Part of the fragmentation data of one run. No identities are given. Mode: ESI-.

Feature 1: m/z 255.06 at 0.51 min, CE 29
114.55|35,126.68|46,140.90|70,194.29|80,211.35|209,
223.10|98,236.26|151,237.07|715,244.76|54,255.13|999

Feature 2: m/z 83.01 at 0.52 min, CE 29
82.85|999

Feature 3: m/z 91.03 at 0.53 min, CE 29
58.89|1,90.66|999

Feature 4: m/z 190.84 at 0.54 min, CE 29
110.79|999,128.93|23,172.96|337

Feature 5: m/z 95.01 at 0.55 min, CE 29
58.70|51,63.71|60,85.73|85,86.82|11,94.71|999

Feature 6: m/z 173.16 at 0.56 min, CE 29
84.80|25,110.77|572,111.78|20,128.75|999,129.88|22

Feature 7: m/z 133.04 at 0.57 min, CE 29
87.03|5,115.02|133,132.93|999

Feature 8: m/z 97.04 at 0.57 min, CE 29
78.95|999

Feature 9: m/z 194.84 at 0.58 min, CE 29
96.74|999,176.89|35

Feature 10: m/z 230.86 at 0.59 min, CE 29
96.89|592,132.80|999

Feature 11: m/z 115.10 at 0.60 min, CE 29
70.83|36,114.76|999

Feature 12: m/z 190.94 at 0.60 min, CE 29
110.73|999,128.91|23,172.81|308

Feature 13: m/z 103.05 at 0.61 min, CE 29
58.80|31,88.88|44,102.75|999

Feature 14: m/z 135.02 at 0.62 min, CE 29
74.83|16,88.89|27,115.94|16,116.89|58,134.85|999

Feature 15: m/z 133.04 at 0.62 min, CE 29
87.86|16,89.03|4,114.81|129,132.76|999

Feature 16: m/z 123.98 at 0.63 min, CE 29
61.85|999,78.87|81,79.69|601,123.76|413

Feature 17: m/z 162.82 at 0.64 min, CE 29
61.71|626,117.71|973,118.68|51,162.89|999

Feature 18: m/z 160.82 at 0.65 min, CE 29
116.65|999

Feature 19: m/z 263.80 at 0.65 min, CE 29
162.66|999,218.60|157

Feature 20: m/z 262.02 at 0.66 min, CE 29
160.71|54,161.89|376,199.28|95,199.97|106,215.34|30,
216.83|406,217.68|999,242.56|124,243.65|159,261.66|48

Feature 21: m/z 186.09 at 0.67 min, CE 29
90.86|183,91.88|298,92.84|237,115.84|179,123.94|624,
146.89|438,147.81|498,165.79|299,166.83|999,167.99|639

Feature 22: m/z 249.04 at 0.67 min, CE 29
164.01|395,172.72|815,186.85|417,202.91|394,205.17|539,
215.85|665,218.03|296,228.91|450,230.05|999,230.91|337

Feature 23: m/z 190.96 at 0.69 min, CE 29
110.91|32,128.75|999,146.87|107,173.01|28

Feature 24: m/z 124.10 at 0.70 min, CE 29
61.84|999,79.11|170,79.77|593,91.90|41,92.74|24,
103.70|36,104.88|107,105.79|25,123.77|82

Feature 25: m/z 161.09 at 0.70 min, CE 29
112.83|35,116.67|999

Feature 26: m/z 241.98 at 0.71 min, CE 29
156.90|640,158.82|508,182.95|424,184.93|999,196.86|824,
210.79|495,214.94|438,216.88|484,223.07|392,223.94|535

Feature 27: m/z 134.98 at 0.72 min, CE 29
74.79|64,88.87|98,90.75|472,115.87|37,116.77|165,
134.79|999

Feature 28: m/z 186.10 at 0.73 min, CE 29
90.94|155,91.87|215,92.90|209,121.79|152,123.86|499,
146.98|442,148.05|418,165.89|333,167.00|999,167.93|768

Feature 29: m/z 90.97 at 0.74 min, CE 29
70.90|13,71.89|1,88.90|20,90.76|999

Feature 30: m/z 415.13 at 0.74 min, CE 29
142.88|291,160.79|243,178.86|888,235.04|999,253.13|590,
262.92|211,287.04|278,305.04|362,323.06|180,397.22|222

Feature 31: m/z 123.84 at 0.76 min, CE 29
61.67|999,79.65|732,123.86|130

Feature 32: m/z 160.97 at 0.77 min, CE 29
116.79|999,129.83|53

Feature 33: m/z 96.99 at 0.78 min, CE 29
52.65|18,96.67|999

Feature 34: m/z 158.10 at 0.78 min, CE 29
74.75|36,100.89|105,111.80|999,112.78|38,113.95|135,
129.97|34,158.00|317

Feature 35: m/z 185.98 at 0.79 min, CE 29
91.84|218,92.78|165,100.82|165,123.92|435,124.83|196,
146.85|302,147.84|388,165.81|370,166.87|999,167.94|869

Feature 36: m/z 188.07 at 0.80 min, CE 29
141.89|999,143.02|64,143.94|172,169.84|72

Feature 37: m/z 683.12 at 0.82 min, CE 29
341.05|999

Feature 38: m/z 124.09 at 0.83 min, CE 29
61.59|999,79.57|793,104.85|43,123.87|110

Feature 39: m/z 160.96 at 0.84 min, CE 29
116.72|999

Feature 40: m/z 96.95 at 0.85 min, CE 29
52.64|26,96.81|999

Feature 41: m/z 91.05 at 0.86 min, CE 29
88.87|4,90.66|999

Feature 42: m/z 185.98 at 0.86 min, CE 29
90.83|176,91.78|205,122.91|168,123.90|460,124.98|234,
146.72|417,147.86|401,165.93|287,166.92|999,167.91|608

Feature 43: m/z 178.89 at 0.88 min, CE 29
86.74|38,88.82|142,106.52|36,112.96|33,118.88|89,
130.90|40,134.78|999,142.89|206,148.83|50,160.78|366

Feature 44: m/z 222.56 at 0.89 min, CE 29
121.86|149,133.99|34,166.74|24,177.38|72,178.68|999,
200.10|76,204.03|47,204.89|150,209.22|27,222.67|244

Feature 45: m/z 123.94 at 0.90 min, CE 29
61.65|999,79.03|175,79.66|650,104.87|53,123.84|136

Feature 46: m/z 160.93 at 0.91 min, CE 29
100.88|23,116.85|999,130.84|36,132.90|41

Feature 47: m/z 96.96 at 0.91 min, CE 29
52.67|26,96.77|999

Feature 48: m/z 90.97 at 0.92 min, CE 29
58.96|2,72.94|2,89.07|7,90.73|999

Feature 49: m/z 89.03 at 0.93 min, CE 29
87.71|134,88.69|999

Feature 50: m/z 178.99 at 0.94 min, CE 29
70.88|20,88.74|95,112.90|33,118.84|83,130.95|35,
134.77|999,142.76|135,160.91|262

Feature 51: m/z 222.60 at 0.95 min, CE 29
121.95|36,176.87|75,178.18|268,178.79|999,200.14|43,
203.88|40,204.69|133,208.81|149,209.65|25,222.80|255

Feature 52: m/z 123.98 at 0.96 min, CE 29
61.79|999,79.61|790,91.75|25,103.87|29,104.73|87,
123.79|143

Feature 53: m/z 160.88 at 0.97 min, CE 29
100.81|46,116.67|999,130.90|54,132.76|36,160.70|41

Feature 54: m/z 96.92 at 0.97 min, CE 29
52.72|28,96.65|999

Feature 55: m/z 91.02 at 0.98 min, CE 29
71.94|1,90.66|999

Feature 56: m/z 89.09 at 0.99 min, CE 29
70.66|10,78.07|1,88.75|999

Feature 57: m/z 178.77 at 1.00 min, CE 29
88.75|75,106.43|32,112.81|35,116.89|24,118.94|67,
130.97|33,134.77|999,142.83|196,148.83|32,160.89|261

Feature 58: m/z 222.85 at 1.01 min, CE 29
100.87|93,158.99|47,160.90|999,162.95|398,176.92|40,
178.64|970,180.83|650,204.90|58,208.79|55,222.91|74

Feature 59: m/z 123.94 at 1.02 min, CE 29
59.70|24,61.79|999,79.07|217,79.79|596,91.78|23,
92.84|23,103.93|35,104.96|70,105.94|27,123.83|168

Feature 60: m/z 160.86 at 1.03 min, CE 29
96.86|25,100.80|70,112.83|27,114.94|22,116.63|999,
130.74|71,132.76|45,161.05|50

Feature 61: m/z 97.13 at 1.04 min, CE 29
52.64|999,79.03|22

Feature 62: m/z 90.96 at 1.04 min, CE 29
58.90|4,72.89|3,90.74|999

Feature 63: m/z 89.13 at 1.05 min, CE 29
87.78|119,88.80|999

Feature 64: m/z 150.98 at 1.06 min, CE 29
99.76|42,150.89|999

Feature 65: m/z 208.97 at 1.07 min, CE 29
190.91|999,208.89|898

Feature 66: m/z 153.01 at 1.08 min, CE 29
50.72|211,51.78|440,99.88|87,100.75|119,108.86|15,
132.73|12,133.90|10,134.85|18,152.86|999

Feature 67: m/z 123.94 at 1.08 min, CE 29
61.70|999,78.25|21,79.12|140,79.72|680,104.89|85,
123.85|203

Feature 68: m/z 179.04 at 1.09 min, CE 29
86.79|27,88.75|81,118.78|61,130.78|25,134.76|999,
142.84|156,148.79|28,160.87|304

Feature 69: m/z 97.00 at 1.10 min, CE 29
52.75|36,96.72|999

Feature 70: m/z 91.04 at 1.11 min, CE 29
59.90|2,88.91|8,90.81|999

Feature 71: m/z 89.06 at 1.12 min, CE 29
88.07|247,88.88|999

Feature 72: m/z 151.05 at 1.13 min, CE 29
88.94|36,98.80|25,99.82|225,118.65|83,121.95|67,
123.96|23,130.81|34,132.81|120,135.81|42,150.86|999

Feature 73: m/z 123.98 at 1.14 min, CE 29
61.78|999,78.64|71,79.62|712,91.89|21,104.84|83,
123.76|181

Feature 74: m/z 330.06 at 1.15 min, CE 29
156.97|40,158.97|38,226.01|93,241.90|39,269.98|999,
271.12|103

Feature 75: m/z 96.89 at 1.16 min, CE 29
52.75|37,96.67|999

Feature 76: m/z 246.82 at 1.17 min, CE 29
160.98|309,203.01|999

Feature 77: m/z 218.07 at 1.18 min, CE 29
120.67|999

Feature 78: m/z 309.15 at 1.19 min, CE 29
100.72|627,112.88|884,118.85|999,128.88|958,130.15|145,
130.90|196,142.82|367,147.03|174,160.86|228,179.00|204

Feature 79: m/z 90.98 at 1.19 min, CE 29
71.95|1,88.91|4,90.68|999

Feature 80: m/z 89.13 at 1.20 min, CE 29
87.77|72,88.75|999

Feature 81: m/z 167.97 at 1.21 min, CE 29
123.80|999,147.99|624

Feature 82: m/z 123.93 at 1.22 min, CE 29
59.74|32,61.70|999,79.63|859,103.70|30,104.92|89,
123.86|180

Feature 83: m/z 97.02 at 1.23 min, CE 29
52.71|30,96.73|999

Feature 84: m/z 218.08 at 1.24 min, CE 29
120.82|999

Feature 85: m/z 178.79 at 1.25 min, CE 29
86.74|86,88.73|162,112.90|39,118.84|203,131.00|48,
134.74|999,135.99|57,142.83|282,160.88|490,162.99|295

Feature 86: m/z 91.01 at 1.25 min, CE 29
71.91|2,90.63|999

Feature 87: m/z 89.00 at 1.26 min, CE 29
87.91|119,88.80|999

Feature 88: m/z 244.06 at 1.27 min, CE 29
95.79|484,117.79|629,118.81|80,162.00|45,163.96|520,
164.87|68,181.75|55,197.94|82,225.83|999,227.04|126

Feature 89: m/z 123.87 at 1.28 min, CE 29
61.74|999,79.23|234,79.87|471,91.83|23,104.14|27,
104.81|75,123.80|201

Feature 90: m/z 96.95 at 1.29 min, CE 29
52.74|32,96.72|999

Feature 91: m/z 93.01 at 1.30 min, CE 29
59.91|2,71.89|1,92.78|999

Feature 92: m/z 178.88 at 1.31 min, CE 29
86.88|30,88.84|119,112.69|57,116.88|24,118.83|113,
130.93|39,134.75|999,142.95|167,148.64|41,160.97|387

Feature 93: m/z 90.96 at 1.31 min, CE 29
58.95|1,73.01|2,75.92|2,88.88|2,90.78|999

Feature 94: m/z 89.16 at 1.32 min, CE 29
74.75|999

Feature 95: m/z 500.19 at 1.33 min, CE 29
178.98|38,208.00|40,222.97|999,223.98|118,276.03|93,
294.06|405,295.09|53,338.14|84,385.09|150,456.24|43

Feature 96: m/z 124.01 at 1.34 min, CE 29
61.66|999,78.96|131,79.58|752,91.70|27,103.92|32,
104.89|91,123.94|168

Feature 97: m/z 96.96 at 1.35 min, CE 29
52.74|16,78.88|1,96.73|999

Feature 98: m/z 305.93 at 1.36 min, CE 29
173.79|65,189.83|999,190.88|251,227.25|79,231.08|79,
234.92|105,244.06|74,257.10|80,261.28|190,287.12|147

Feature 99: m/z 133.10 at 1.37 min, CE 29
132.94|999

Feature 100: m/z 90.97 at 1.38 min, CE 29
62.89|1,71.09|1,71.90|1,73.04|1,75.97|1,
90.80|999

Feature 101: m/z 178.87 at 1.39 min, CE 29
88.83|123,112.70|29,118.89|115,130.83|48,132.89|999,
134.68|395,142.90|156,148.85|77,158.98|24,160.96|346

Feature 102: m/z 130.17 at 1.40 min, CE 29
129.14|89,129.97|999

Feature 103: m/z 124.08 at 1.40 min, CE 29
61.69|999,78.14|28,79.56|764,91.71|42,104.86|58,
123.86|189

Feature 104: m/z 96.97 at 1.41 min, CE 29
52.69|25,96.76|999

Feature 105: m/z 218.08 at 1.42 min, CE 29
87.73|999,146.00|72

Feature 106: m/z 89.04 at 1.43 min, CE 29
74.70|10,88.74|999

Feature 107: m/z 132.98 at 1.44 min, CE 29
132.90|999

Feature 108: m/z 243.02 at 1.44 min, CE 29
96.84|70,162.86|944,163.88|58,170.92|999,171.90|62,
199.95|29

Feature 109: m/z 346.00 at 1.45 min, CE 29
210.92|999,212.04|28

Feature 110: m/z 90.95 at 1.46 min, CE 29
58.91|1,72.89|1,75.01|1,75.89|2,90.66|999

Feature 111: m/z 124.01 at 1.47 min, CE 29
61.71|999,78.61|40,79.72|682,91.81|23,104.92|80,
123.77|187

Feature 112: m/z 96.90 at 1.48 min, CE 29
52.73|29,96.75|999

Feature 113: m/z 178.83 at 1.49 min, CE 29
86.83|49,88.82|213,112.91|59,118.89|165,130.76|80,
132.85|373,134.69|999,142.88|320,148.80|69,160.80|639

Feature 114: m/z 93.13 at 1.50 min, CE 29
60.90|7,92.74|999

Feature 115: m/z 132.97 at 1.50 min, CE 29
114.97|7,132.92|999

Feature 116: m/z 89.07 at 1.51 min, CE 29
87.67|100,88.67|999

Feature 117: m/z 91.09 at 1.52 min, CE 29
60.03|3,72.09|1,88.93|6,90.74|999

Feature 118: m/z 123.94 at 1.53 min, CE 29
59.91|22,61.65|999,78.23|48,79.11|119,79.73|719,
91.89|22,103.90|23,104.88|105,123.87|218

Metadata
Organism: Nicotiana tabacum
Run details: strain: White Burley; material: leaf; method: LC-MS negative ion mode, Thermo LTQ
Data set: M-CMV infected Nicotiana tabacum
